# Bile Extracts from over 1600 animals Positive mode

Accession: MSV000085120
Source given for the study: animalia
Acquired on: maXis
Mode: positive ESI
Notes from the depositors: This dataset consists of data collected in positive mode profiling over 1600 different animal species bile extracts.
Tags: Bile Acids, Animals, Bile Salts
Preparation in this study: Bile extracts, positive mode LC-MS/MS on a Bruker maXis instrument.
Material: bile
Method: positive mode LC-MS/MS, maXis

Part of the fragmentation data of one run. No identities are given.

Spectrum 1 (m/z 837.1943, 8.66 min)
146.9822 111
184.0738 999
185.0770 46
200.9522 48
207.9914 39
226.9530 131
649.5439 32
651.5389 76
653.5327 47
655.5549 114
709.5128 43
768.5999 45
775.5279 37
837.2024 199

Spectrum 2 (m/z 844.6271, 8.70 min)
146.9846 643
184.0757 999
185.0757 107
200.9549 338
226.9519 209
341.3105 116
639.5759 113
655.5510 120
655.5796 118
661.5439 195
785.5506 403
786.5438 167
842.1952 110
844.6240 248

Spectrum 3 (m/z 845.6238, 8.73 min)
146.9825 454
158.9667 107
184.0734 999
185.0815 89
200.9474 164
222.0138 104
226.9505 247
404.9074 80
657.5709 94
661.5496 144
711.5341 84
785.5394 331
786.4946 103
786.5449 148

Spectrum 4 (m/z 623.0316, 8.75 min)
158.9615 153
216.9236 148
373.9719 148
393.9263 132
393.9610 226
413.9777 194
415.9846 181
456.0049 168
475.9912 135
477.9834 322
539.9998 884
541.0051 159
558.0145 197
623.0292 999

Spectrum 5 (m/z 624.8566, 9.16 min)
158.9611 105
200.9537 76
216.9246 116
226.9543 175
311.2954 47
393.9694 64
455.9900 57
475.9980 46
477.9963 91
540.0114 178
558.0132 45
621.9577 175
622.0331 999
623.0272 158

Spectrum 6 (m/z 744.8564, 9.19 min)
135.0056 94
158.9676 88
184.0716 995
200.9540 999
201.9502 69
216.9288 102
226.9498 244
270.9777 123
336.8794 60
336.9202 395
337.8477 60
337.9415 73
404.8761 72
404.9229 94

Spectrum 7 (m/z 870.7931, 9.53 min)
158.9682 194
184.0754 83
200.9551 476
216.9104 86
226.8994 70
226.9517 999
227.9643 79
270.9771 125
294.9365 132
326.9012 136
329.2561 101
362.9236 144
430.9177 139
498.9107 83

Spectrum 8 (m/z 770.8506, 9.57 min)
146.9814 104
158.9675 247
184.0737 151
200.9498 119
216.9263 58
226.9524 999
227.9572 49
294.9349 97
362.9336 144
430.8967 62
564.5311 61
709.5109 100
710.5151 68
768.5405 45

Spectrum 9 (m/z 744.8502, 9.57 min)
135.0074 65
158.9656 85
184.0731 999
200.9531 931
216.9326 78
218.9191 50
226.9521 315
270.9799 181
336.9264 323
352.8967 50
404.9182 75
406.9457 38
472.9147 52
500.8084 41

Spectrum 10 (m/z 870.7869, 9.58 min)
158.9676 136
200.9523 314
226.9517 999
270.9758 132
294.9395 147
336.9265 122
352.8969 76
362.8505 73
362.9311 170
394.8675 76
404.9186 111
430.9061 130
460.8782 78
530.8623 86

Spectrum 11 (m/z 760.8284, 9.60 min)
158.9651 275
184.0763 353
185.0778 54
200.9514 241
216.9261 689
218.9171 123
226.9503 999
294.9200 93
294.9463 151
352.8932 224
354.9019 108
362.9262 75
420.8810 94
478.8699 56

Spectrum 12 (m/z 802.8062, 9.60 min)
158.9638 188
184.0753 262
200.9550 426
216.9269 107
226.8970 93
226.9542 999
265.9832 92
270.9765 165
294.9560 81
326.8967 121
336.9309 116
362.8892 99
362.9303 188
430.9272 75

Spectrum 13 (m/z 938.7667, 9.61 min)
158.9637 84
200.9535 155
226.9503 999
270.9792 133
294.9453 123
326.8851 88
336.9246 176
352.9020 72
362.9233 236
392.8832 74
394.8901 84
430.9137 97
462.8716 122
530.8564 84

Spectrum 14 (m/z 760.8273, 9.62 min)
146.9760 90
158.9656 306
184.0730 516
200.9514 246
216.8707 89
216.9230 622
218.9176 130
226.9513 999
227.9636 129
294.9384 143
310.9331 90
352.8474 96
352.8987 277
420.8803 122

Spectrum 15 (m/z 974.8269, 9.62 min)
135.0000 66
158.9686 145
200.9538 136
216.9236 96
226.9528 999
294.9355 136
336.9313 68
362.9264 285
404.9099 124
430.9071 274
431.9117 69
498.9109 121
566.8933 87
768.5988 73

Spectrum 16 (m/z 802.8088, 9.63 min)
134.9967 65
146.9799 98
158.9664 185
184.0764 149
185.0805 61
200.9494 388
207.0204 73
216.9318 155
226.9515 999
270.9806 139
294.9356 70
326.8961 84
336.9292 100
362.9137 142

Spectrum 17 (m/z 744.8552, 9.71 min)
134.9696 50
135.0059 112
158.9654 138
184.0220 45
184.0754 840
185.0795 81
200.9536 999
226.9532 293
270.9739 169
294.9475 43
336.9298 395
404.9088 127
472.9053 64
674.6108 53

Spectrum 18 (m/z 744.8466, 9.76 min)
135.0070 150
158.9662 49
184.0726 740
200.9524 999
201.9525 54
202.9520 36
226.9518 319
268.9311 49
270.9742 184
336.9278 188
404.9133 42
420.8866 49
437.1964 34
472.9008 41

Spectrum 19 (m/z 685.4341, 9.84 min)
685.1917 8
685.4336 999

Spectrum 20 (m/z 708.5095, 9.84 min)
200.9533 547
226.9498 318
439.2082 217
495.2637 828
496.2606 218
551.2355 121
551.3255 999
552.2726 239
552.3237 325
607.3259 202
607.3931 503
608.3946 442
663.4623 295
664.4584 179

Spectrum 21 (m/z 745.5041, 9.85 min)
135.0062 98
184.0753 999
185.0804 91
200.9531 860
226.9473 202
270.9786 296
336.9264 200
352.8941 64
404.9102 100
430.9197 50
472.9032 51
685.4017 60
685.4514 124
686.4149 69

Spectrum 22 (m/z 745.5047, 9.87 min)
135.0010 171
158.9668 187
184.0735 838
200.9529 999
216.9233 87
226.9208 105
226.9474 294
270.9736 279
336.9294 331
341.3047 63
362.9161 66
404.9106 110
685.3629 91
685.4431 214

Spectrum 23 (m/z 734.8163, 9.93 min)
135.0034 84
158.9673 239
184.0728 74
200.9557 370
226.9547 999
270.9800 134
294.9043 53
294.9354 52
324.8944 66
336.9352 49
362.9270 123
378.9150 54
430.9016 66
691.5014 56

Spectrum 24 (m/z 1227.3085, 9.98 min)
226.9525 40
299.0612 24
355.0570 23
356.0640 26
357.0694 21
371.0879 22
371.1095 20
373.0751 21
430.9265 23
498.9005 25
1224.9961 22
1225.0992 67
1225.3071 861
1227.3048 999

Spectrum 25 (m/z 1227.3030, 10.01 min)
158.9682 23
226.9473 33
299.0524 25
355.0692 30
358.0536 18
371.1001 19
372.0905 25
430.0846 31
430.9058 33
431.0874 18
902.7201 20
1225.1003 45
1225.3068 790
1227.3015 999

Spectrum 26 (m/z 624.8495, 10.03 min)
158.9626 187
200.9355 60
200.9534 82
216.9227 229
217.0264 48
226.9515 431
291.9333 53
475.9805 57
540.0026 141
558.0139 72
621.9230 68
622.0250 999
622.9218 55
623.0370 195

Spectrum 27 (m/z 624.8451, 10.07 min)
158.9675 217
200.9566 153
206.9736 60
216.9266 240
218.9199 177
226.9529 341
393.9650 58
475.9755 57
477.9906 82
540.0129 158
558.0179 100
621.8602 97
622.0313 999
623.0363 245

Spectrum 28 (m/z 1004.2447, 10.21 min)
158.9687 151
200.9529 122
216.9216 127
226.9489 694
270.9826 143
294.9483 101
326.8891 94
362.9181 263
430.8079 100
430.9079 278
460.9458 109
528.8543 105
598.8442 112
1004.2361 999

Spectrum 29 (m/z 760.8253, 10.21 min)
158.9660 285
184.0689 191
185.0794 69
200.9497 230
216.9215 369
218.9199 176
226.9514 999
284.9025 81
352.9012 166
354.8967 76
362.9316 86
420.8838 93
422.8629 63
430.9124 81

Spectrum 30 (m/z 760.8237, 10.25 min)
135.0000 63
158.9695 182
184.0772 320
200.9505 265
216.9259 531
218.9144 105
226.9516 999
286.9633 67
294.9517 121
352.9041 214
354.8252 55
354.8907 87
420.8890 83
601.5181 56

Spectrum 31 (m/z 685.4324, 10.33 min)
103.0245 64
151.0474 50
158.9681 108
200.9569 84
208.9565 68
216.9276 99
226.9505 161
240.1100 72
270.9753 75
355.0571 51
665.3898 54
683.4141 99
685.4344 999

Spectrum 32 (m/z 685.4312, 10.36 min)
158.9680 71
200.9571 74
216.9213 166
225.0428 45
226.9502 88
362.9286 53
617.5009 66
685.4341 999

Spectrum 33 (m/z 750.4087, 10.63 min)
158.9653 71
184.0742 187
200.9522 68
226.9529 230
408.9408 54
709.2424 54
709.2994 149
709.3806 999
710.2693 77
710.3162 78
710.3914 427
711.3804 614
712.3398 80
712.3777 100

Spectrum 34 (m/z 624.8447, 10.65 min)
135.0046 69
158.9681 82
200.9623 74
216.9226 201
218.9049 60
226.9526 243
341.3626 47
475.9777 71
476.0060 62
540.0052 202
621.9376 109
622.0293 999
622.9495 48
623.0318 270

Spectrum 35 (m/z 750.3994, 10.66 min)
135.0094 92
184.0743 349
202.9916 59
216.9304 96
226.9428 252
270.9808 135
343.2301 62
693.3338 90
709.2323 61
709.3792 999
710.3810 539
711.2625 85
711.3726 586
712.3936 94

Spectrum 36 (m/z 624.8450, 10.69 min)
158.9658 234
200.9555 110
216.9252 221
218.9259 61
226.9523 410
393.9767 67
413.9661 84
475.9876 65
477.9528 74
477.9915 83
539.9992 175
621.8977 101
622.0303 999
623.0411 217

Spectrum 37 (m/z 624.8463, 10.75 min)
158.9672 150
200.9590 133
216.9244 245
218.9210 124
226.9554 535
353.9642 77
393.9787 73
455.9745 94
477.9883 155
539.9876 105
540.0202 98
621.8979 86
622.0329 999
623.0184 180

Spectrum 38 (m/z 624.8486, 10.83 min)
135.0045 67
158.9666 256
200.9514 177
216.9242 178
226.9461 259
289.9404 67
291.9370 75
393.9461 117
477.9897 146
539.9468 86
540.0172 170
558.0048 90
622.0320 999
623.0159 147

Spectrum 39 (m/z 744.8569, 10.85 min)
135.0031 176
158.9690 167
184.0736 450
200.9541 999
201.9585 45
216.9259 57
226.9537 368
227.9566 46
269.9816 49
270.9796 413
336.9293 230
362.9301 60
404.9093 87
430.8895 53

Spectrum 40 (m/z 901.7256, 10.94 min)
158.9595 118
218.9097 107
218.9252 101
226.9519 999
227.9590 74
270.9782 161
294.9474 72
336.9414 102
362.9300 235
430.9039 190
645.4979 74
768.5897 94
834.6929 75
901.7247 364

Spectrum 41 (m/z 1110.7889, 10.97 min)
158.9621 91
226.9520 999
362.8597 110
362.9250 462
430.8401 128
430.8632 126
430.9168 939
431.9305 166
498.8907 349
566.8478 93
566.8879 120
634.8466 179
702.8660 122
770.8644 119

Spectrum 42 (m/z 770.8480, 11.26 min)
158.9652 130
162.0449 24
184.0716 33
216.9285 36
226.9512 999
227.9601 36
294.9372 82
362.9203 143
363.9283 32
430.9129 86
709.5147 20

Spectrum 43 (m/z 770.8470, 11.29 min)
146.9826 31
158.9663 194
162.0531 23
226.8805 38
226.9502 999
227.9543 24
294.9371 76
362.9236 104
430.9111 74
498.8790 26
709.4596 24
709.5113 31

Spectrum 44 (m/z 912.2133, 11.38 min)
200.9466 112
226.9511 290
227.9619 51
300.0666 73
336.9194 80
355.0750 58
357.0620 61
360.0345 56
362.9311 98
430.9004 52
432.9179 82
433.9790 50
787.5551 67
912.2148 999

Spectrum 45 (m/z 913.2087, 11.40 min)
125.0780 43
200.9538 69
226.9536 170
241.1003 56
254.9638 41
283.0298 50
336.9268 41
357.0708 43
430.0923 49
430.9291 42
910.8473 47
911.0456 80
911.2268 999
913.2115 785

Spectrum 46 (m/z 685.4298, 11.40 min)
95.0836 50
158.9610 84
226.9530 130
243.9106 57
244.9817 61
359.1553 57
685.4348 999

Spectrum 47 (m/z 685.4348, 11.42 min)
158.9688 92
685.4307 999

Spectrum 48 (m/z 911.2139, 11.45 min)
158.9598 89
167.0515 77
226.9498 693
227.9568 103
294.9298 145
298.0306 65
299.0759 78
355.0793 61
359.0324 57
362.9190 195
430.0982 65
430.9085 104
431.0760 56
911.2244 999

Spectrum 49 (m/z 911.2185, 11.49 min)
158.9652 55
226.9531 519
227.9575 126
239.0940 54
241.0953 52
294.9365 73
299.0574 56
355.0635 73
360.0281 69
361.0239 63
362.9279 234
430.9148 210
498.9030 52
911.2214 999

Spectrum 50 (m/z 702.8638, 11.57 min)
158.9654 241
226.9524 999
227.9567 25
294.9415 84
362.9277 104
430.9051 36

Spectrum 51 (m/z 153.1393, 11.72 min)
96.0794 57
125.1103 102
137.1080 42
153.1406 999

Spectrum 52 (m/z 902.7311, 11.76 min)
146.9798 51
158.9513 51
158.9670 211
226.9498 999
243.9406 48
294.9465 127
305.2519 49
362.9236 429
430.9131 281
431.9001 42
498.9057 87
616.4985 51
634.7852 44
902.7279 72

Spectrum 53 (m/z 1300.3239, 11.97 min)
226.9501 194
227.9547 79
294.9311 73
299.0662 85
301.0659 78
355.0681 87
359.0366 77
371.1055 123
372.0983 78
373.0938 63
430.0974 84
446.1044 67
746.8845 63
1300.3196 999

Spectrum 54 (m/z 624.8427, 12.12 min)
158.9603 180
200.9530 351
216.9237 375
226.9537 341
455.9876 85
476.0029 109
539.9764 141
540.0037 180
541.0127 97
558.0159 97
621.8751 91
622.0291 999
623.0046 132
623.0510 125

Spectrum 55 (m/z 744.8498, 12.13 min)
158.9634 125
184.0386 90
184.0741 999
200.9525 513
216.9257 85
226.9490 408
243.9420 94
268.9443 78
270.9784 250
336.9302 519
362.9238 81
404.9195 172
406.9329 102
472.8942 244

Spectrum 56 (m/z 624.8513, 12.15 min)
158.9662 94
168.0021 39
200.9526 296
216.9185 140
226.9201 48
226.9505 200
331.9519 48
336.9137 92
475.9961 40
477.9939 94
539.9970 93
621.9082 95
622.0289 999
623.0239 230

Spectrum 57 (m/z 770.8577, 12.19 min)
111.1207 49
146.9835 212
158.9666 122
184.0728 270
226.9516 999
294.9419 46
362.9239 138
430.9136 86
563.5391 90
564.5488 60
709.5123 148
710.4327 41
710.4994 69
768.5919 51

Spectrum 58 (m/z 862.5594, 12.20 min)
158.9665 32
184.0770 35
207.9997 999
209.0015 35
226.9077 29
226.9536 98
336.9290 26
362.9207 32
655.5683 91
656.5701 44
677.5469 59
801.5474 36
860.6118 71
862.5617 182

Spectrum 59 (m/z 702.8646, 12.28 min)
158.9664 203
226.9522 999
227.9594 32
294.9389 37
362.9291 105
430.9150 53

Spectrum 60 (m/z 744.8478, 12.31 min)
184.0282 36
184.0736 999
185.0798 40
200.9528 616
201.9556 45
226.9510 183
336.9250 445
362.9265 47
378.9213 58
404.8561 41
404.9138 187
472.9008 141
514.8867 42
540.8924 51
